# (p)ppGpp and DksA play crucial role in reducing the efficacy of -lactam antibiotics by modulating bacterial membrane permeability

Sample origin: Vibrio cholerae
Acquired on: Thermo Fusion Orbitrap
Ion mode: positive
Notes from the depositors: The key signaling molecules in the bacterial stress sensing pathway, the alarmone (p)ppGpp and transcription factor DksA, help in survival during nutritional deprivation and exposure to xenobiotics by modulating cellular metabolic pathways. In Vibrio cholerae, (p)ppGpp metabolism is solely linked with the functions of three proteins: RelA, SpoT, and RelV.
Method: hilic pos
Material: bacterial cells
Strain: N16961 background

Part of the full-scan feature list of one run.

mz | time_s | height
162.1125 | 319 | 9.4e3
345.7385 | 319 | 8.9e3
446.5911 | 319 | 8.8e3
474.5740 | 319 | 8.8e3
511.5750 | 319 | 8.2e3
283.9288 | 319 | 7.9e3
622.4389 | 319 | 7.8e3
178.1227 | 319 | 7.6e3
632.4210 | 319 | 7.0e3
359.9835 | 319 | 6.7e3
522.5210 | 319 | 6.6e3
506.5467 | 319 | 6.4e3
409.2717 | 319 | 6.1e3
320.7167 | 321 | 5.1e4
334.6934 | 321 | 4.9e4
394.6492 | 321 | 4.0e4
470.5791 | 321 | 3.6e4
412.6206 | 321 | 3.6e4
396.6466 | 321 | 3.6e4
186.8283 | 321 | 3.5e4
468.5817 | 321 | 3.2e4
346.1973 | 321 | 3.0e4
484.5558 | 321 | 2.8e4
408.6261 | 321 | 2.3e4
414.6181 | 321 | 2.0e4
454.6049 | 321 | 2.0e4
378.6751 | 321 | 1.9e4
488.5506 | 321 | 1.9e4
542.5143 | 321 | 1.9e4
340.6855 | 321 | 1.7e4
398.6440 | 321 | 1.7e4
562.4833 | 321 | 1.6e4
152.1070 | 321 | 1.5e4
620.4418 | 321 | 1.4e4
558.4885 | 321 | 1.4e4
304.7427 | 321 | 1.4e4
380.6724 | 321 | 1.4e4
289.7772 | 321 | 1.3e4
694.3741 | 321 | 1.3e4
372.6584 | 321 | 1.3e4
604.4676 | 321 | 1.2e4
692.3770 | 321 | 1.1e4
636.4155 | 321 | 1.1e4
302.7456 | 321 | 1.0e4
530.5352 | 321 | 1.0e4
526.5401 | 321 | 1.0e4
495.6010 | 321 | 9.6e3
172.8514 | 321 | 9.3e3
356.6846 | 321 | 9.3e3
676.4031 | 321 | 8.3e3
548.5064 | 321 | 8.3e3
696.3716 | 321 | 7.8e3
569.5334 | 321 | 7.7e3
306.7400 | 321 | 7.3e3
564.4807 | 321 | 7.2e3
430.6169 | 321 | 7.0e3
230.0958 | 321 | 6.9e3
270.8287 | 321 | 6.0e3
532.5326 | 321 | 5.6e3
260.7609 | 323 | 6.6e4
114.8939 | 323 | 6.2e4
338.6880 | 323 | 4.9e4
410.6233 | 323 | 4.7e4
246.7840 | 323 | 3.7e4
318.7196 | 323 | 3.6e4
264.7554 | 323 | 3.3e4
472.5765 | 323 | 2.7e4
116.8910 | 323 | 2.4e4
544.5116 | 323 | 2.4e4
162.0761 | 323 | 2.1e4
546.5090 | 323 | 2.0e4
287.7798 | 323 | 1.9e4
452.6075 | 323 | 1.9e4
466.5843 | 323 | 1.9e4
560.4858 | 323 | 1.8e4
134.0813 | 323 | 1.6e4
248.7813 | 323 | 1.6e4
363.7097 | 323 | 1.4e4
189.8900 | 323 | 1.2e4
616.4470 | 323 | 1.1e4
224.7931 | 323 | 1.1e4
324.7114 | 323 | 1.0e4
421.6683 | 323 | 9.5e3
448.5884 | 323 | 9.3e3
678.4001 | 323 | 8.9e3
268.8314 | 323 | 8.3e3
191.8871 | 323 | 8.1e3
690.3798 | 323 | 8.1e3
374.6558 | 323 | 8.0e3
600.4728 | 323 | 8.0e3
382.6700 | 323 | 7.8e3
490.5480 | 323 | 7.7e3
423.6657 | 323 | 7.7e3
432.6141 | 323 | 7.3e3
435.6451 | 323 | 6.7e3
230.8101 | 323 | 6.7e3
571.5309 | 323 | 6.4e3
556.4911 | 323 | 6.3e3
278.1963 | 323 | 6.3e3
320.7731 | 323 | 6.3e3
524.5181 | 323 | 5.8e3
486.5532 | 325 | 2.7e4
213.8472 | 325 | 1.5e4
222.7960 | 325 | 1.2e4
298.7258 | 325 | 1.1e4
266.7531 | 325 | 9.0e3
75.0999 | 325 | 8.7e3
296.7286 | 325 | 8.3e3
248.8376 | 325 | 8.2e3
450.6103 | 325 | 8.0e3
175.1635 | 325 | 7.3e3
520.5234 | 325 | 6.8e3
497.5982 | 325 | 6.7e3
269.2112 | 325 | 5.8e3
349.7332 | 325 | 5.6e3
199.1805 | 326 | 4.3e4
322.7140 | 326 | 3.0e4
157.1223 | 326 | 2.4e4
392.6517 | 326 | 2.2e4
139.9147 | 326 | 2.1e4
189.1234 | 326 | 1.8e4
528.5376 | 326 | 1.5e4
602.4705 | 326 | 1.0e4
376.6777 | 326 | 8.3e3
131.1180 | 326 | 7.3e3
260.1856 | 326 | 6.6e3
710.3478 | 326 | 6.4e3
439.6397 | 326 | 6.3e3
419.6711 | 326 | 5.9e3
138.0550 | 328 | 4.4e4
262.9719 | 328 | 3.1e4
118.1227 | 328 | 1.5e4
170.8544 | 328 | 1.3e4
299.0141 | 328 | 7.6e3
206.0482 | 330 | 6.3e4
148.0969 | 330 | 4.1e4
148.0605 | 330 | 2.4e4
417.2345 | 330 | 1.5e4
188.1645 | 330 | 1.1e4
130.0863 | 330 | 1.1e4
319.9159 | 330 | 9.0e3
540.5173 | 330 | 8.2e3
191.1040 | 330 | 7.4e3
365.7072 | 330 | 6.5e3
269.1609 | 330 | 6.1e3
263.2492 | 330 | 5.7e3
193.9980 | 332 | 3.5e4
178.0241 | 332 | 1.1e4
108.0809 | 332 | 8.6e3
170.1288 | 332 | 8.5e3
293.1748 | 332 | 6.8e3
228.8130 | 332 | 5.9e3
98.0714 | 332 | 5.7e3
722.5094 | 332 | 5.5e3
215.1390 | 333 | 6.5e4
338.9815 | 333 | 2.8e4
188.8252 | 333 | 2.3e4
257.9929 | 333 | 2.2e4
286.1762 | 333 | 2.1e4
331.9256 | 333 | 1.6e4
279.0388 | 333 | 1.0e4
185.9952 | 333 | 9.4e3
232.0007 | 333 | 9.3e3
271.8059 | 333 | 8.9e3
195.1228 | 333 | 7.3e3
328.9269 | 333 | 7.1e3
219.0265 | 333 | 7.0e3
326.2075 | 333 | 6.8e3
165.0546 | 335 | 5.5e4
136.0758 | 335 | 5.1e4
199.1077 | 335 | 2.5e4
203.0217 | 335 | 2.2e4
148.0394 | 335 | 2.1e4
154.0050 | 335 | 1.3e4
223.1190 | 335 | 1.2e4
166.0517 | 335 | 1.2e4
137.9436 | 335 | 1.2e4
220.9015 | 335 | 1.2e4
123.0442 | 335 | 1.0e4
315.9517 | 335 | 9.8e3
184.1808 | 335 | 8.5e3
147.0441 | 335 | 7.9e3
246.1449 | 335 | 7.6e3
322.7703 | 335 | 6.4e3
235.1904 | 335 | 6.3e3
156.1496 | 335 | 6.2e3
174.1601 | 337 | 7.3e4
153.1023 | 337 | 2.6e4
116.9860 | 337 | 6.5e3
144.1383 | 337 | 5.6e3
269.0397 | 339 | 6.1e4
380.9282 | 339 | 5.0e4
470.8348 | 339 | 4.3e4
70.0653 | 339 | 4.1e4
398.8997 | 339 | 3.9e4
472.8320 | 339 | 3.7e4
454.8608 | 339 | 3.1e4
456.8579 | 339 | 2.6e4
175.1441 | 339 | 2.6e4
530.7906 | 339 | 2.6e4
99.0918 | 339 | 2.5e4
382.9256 | 339 | 2.5e4
546.7644 | 339 | 2.5e4
138.0914 | 339 | 2.5e4
98.9843 | 339 | 2.4e4
173.0210 | 339 | 2.2e4
191.9824 | 339 | 2.1e4
544.7673 | 339 | 2.1e4
528.7933 | 339 | 1.7e4
532.7880 | 339 | 1.6e4
604.7231 | 339 | 1.5e4
474.8294 | 339 | 1.4e4
620.6975 | 339 | 1.4e4
602.7262 | 339 | 1.3e4
220.1544 | 339 | 1.2e4
678.6558 | 339 | 1.2e4
548.7621 | 339 | 1.1e4
134.1177 | 339 | 9.6e3
423.9212 | 339 | 9.6e3
145.0972 | 339 | 6.7e3
309.2466 | 339 | 5.9e3
117.1136 | 339 | 5.9e3
296.0296 | 341 | 3.6e4
98.9755 | 341 | 2.3e4
159.1128 | 341 | 2.2e4
142.0350 | 341 | 2.1e4
362.1922 | 341 | 1.7e4
414.2153 | 341 | 1.7e4
199.0390 | 341 | 1.6e4
316.9589 | 341 | 1.1e4
209.1761 | 341 | 5.9e3
146.1652 | 342 | 4.7e4
204.1594 | 342 | 2.3e4
227.2230 | 342 | 2.3e4
124.0244 | 342 | 1.4e4
174.1489 | 342 | 1.3e4
278.9555 | 342 | 1.3e4
270.8849 | 342 | 1.1e4
246.8405 | 342 | 1.1e4
433.2294 | 342 | 1.0e4
243.1340 | 342 | 9.2e3
73.0762 | 342 | 8.6e3
185.0214 | 342 | 8.6e3
622.4388 | 342 | 7.9e3
264.1806 | 342 | 7.3e3
127.0867 | 342 | 7.2e3
158.1652 | 342 | 6.3e3
611.1847 | 342 | 6.3e3
600.4734 | 342 | 5.9e3
200.1839 | 342 | 5.8e3
300.9464 | 342 | 5.5e3
122.9246 | 344 | 3.6e4
161.0921 | 344 | 3.3e4
199.0012 | 344 | 2.3e4
129.1387 | 344 | 2.2e4
86.0966 | 344 | 2.0e4
184.1444 | 344 | 1.9e4
534.2772 | 344 | 1.7e4
228.1707 | 344 | 1.3e4
84.0809 | 344 | 1.3e4
332.8942 | 344 | 1.2e4
98.9189 | 344 | 1.2e4
316.7274 | 344 | 1.2e4
166.1339 | 344 | 1.1e4
213.9345 | 344 | 1.0e4
112.1122 | 344 | 1.0e4
384.6965 | 344 | 9.6e3
303.1663 | 344 | 9.3e3
403.2189 | 344 | 9.1e3
202.9693 | 344 | 8.3e3
250.8079 | 344 | 7.6e3
310.7640 | 344 | 7.4e3
388.9206 | 344 | 7.2e3
537.1658 | 344 | 6.6e3
204.9276 | 344 | 6.2e3
396.7029 | 344 | 5.9e3
177.0071 | 344 | 5.6e3
286.2378 | 344 | 5.5e3
409.2716 | 344 | 5.5e3
196.9524 | 346 | 5.3e4
120.9663 | 346 | 3.8e4
213.2074 | 346 | 2.5e4
463.2399 | 346 | 1.6e4
244.7919 | 346 | 1.6e4
184.0455 | 346 | 1.4e4
300.7534 | 346 | 1.3e4
316.9204 | 346 | 1.3e4
226.8208 | 346 | 1.3e4
278.9518 | 346 | 1.2e4
112.9785 | 346 | 9.9e3
244.2496 | 346 | 7.8e3
228.8181 | 346 | 7.8e3
296.9276 | 346 | 7.5e3
344.8176 | 346 | 7.4e3
326.7380 | 346 | 7.2e3
374.6861 | 346 | 6.6e3
329.1726 | 346 | 6.5e3
505.1835 | 346 | 6.3e3
304.7482 | 346 | 6.0e3
237.9789 | 346 | 5.9e3
346.8149 | 346 | 5.8e3
263.0697 | 348 | 5.9e4
294.9294 | 348 | 4.2e4
223.1190 | 348 | 3.3e4
206.0482 | 348 | 2.8e4
96.9219 | 348 | 2.8e4
314.9880 | 348 | 1.9e4
180.9784 | 348 | 1.8e4
318.7247 | 348 | 1.3e4
220.9414 | 348 | 1.1e4
168.8622 | 348 | 1.0e4
200.9966 | 348 | 9.0e3
376.6836 | 348 | 8.9e3
400.6704 | 348 | 7.6e3
392.9064 | 348 | 7.0e3
374.6557 | 348 | 6.9e3
423.6658 | 348 | 6.7e3
382.6992 | 348 | 6.3e3
172.9079 | 348 | 6.1e3
273.2425 | 349 | 2.5e4
251.9671 | 349 | 2.1e4
242.7948 | 349 | 2.1e4
332.1816 | 349 | 2.0e4
104.9924 | 349 | 1.8e4
289.9230 | 349 | 1.4e4
302.7507 | 349 | 1.1e4
528.3029 | 349 | 9.9e3
125.1074 | 349 | 9.0e3
323.0987 | 349 | 8.9e3
143.9948 | 349 | 8.1e3
308.7667 | 349 | 7.7e3
116.1071 | 349 | 6.4e3
144.1020 | 349 | 5.9e3
430.6170 | 349 | 5.7e3
363.8557 | 349 | 5.6e3
141.1135 | 351 | 6.9e4
216.2264 | 351 | 3.0e4
209.1285 | 351 | 2.2e4
199.1917 | 351 | 1.4e4
96.9279 | 351 | 1.2e4
78.9558 | 351 | 1.2e4
419.2137 | 351 | 7.9e3
204.2201 | 351 | 6.2e3
329.1821 | 351 | 6.0e3
218.0336 | 351 | 5.6e3
320.7222 | 351 | 5.5e3
160.9014 | 353 | 6.0e4
178.8735 | 353 | 3.0e4
259.0925 | 353 | 3.0e4
335.0042 | 353 | 2.5e4
348.1766 | 353 | 2.0e4
130.0976 | 353 | 1.5e4
304.1504 | 353 | 1.2e4
260.1857 | 353 | 1.0e4
115.0503 | 353 | 7.8e3
460.2402 | 353 | 7.4e3
427.3784 | 353 | 6.0e3
405.1982 | 353 | 5.5e3
786.1645 | 355 | 5.5e4
231.0993 | 355 | 4.7e4
162.8995 | 355 | 1.1e4
144.9275 | 355 | 9.2e3
279.1007 | 355 | 8.1e3
99.0806 | 355 | 7.9e3
324.7405 | 355 | 7.7e3
234.8340 | 355 | 6.3e3
161.0921 | 357 | 7.0e4
248.8965 | 357 | 6.4e4
318.1660 | 357 | 4.5e4
392.9675 | 357 | 2.6e4
299.1005 | 357 | 1.3e4
337.0563 | 357 | 1.2e4
432.9204 | 357 | 9.8e3
250.1650 | 357 | 9.7e3
389.2031 | 357 | 8.9e3
248.1857 | 357 | 8.5e3
373.2083 | 357 | 8.2e3
248.1242 | 357 | 6.2e3
355.0115 | 358 | 7.3e4
139.0979 | 358 | 6.8e4
768.1226 | 358 | 5.5e4
357.0084 | 358 | 4.8e4
148.0411 | 358 | 4.2e4
194.9666 | 358 | 3.6e4
359.0072 | 358 | 2.7e4
163.0714 | 358 | 2.0e4
220.0816 | 358 | 1.9e4
375.1875 | 358 | 1.9e4
394.9646 | 358 | 1.5e4
473.2542 | 358 | 1.4e4
212.9387 | 358 | 1.4e4
430.9234 | 358 | 1.4e4
396.9631 | 358 | 1.2e4
334.1611 | 358 | 1.0e4
208.1180 | 358 | 8.8e3
218.1136 | 358 | 7.1e3
172.0969 | 358 | 6.9e3
261.9281 | 360 | 6.9e4
718.0659 | 360 | 6.5e4
401.0610 | 360 | 5.4e4
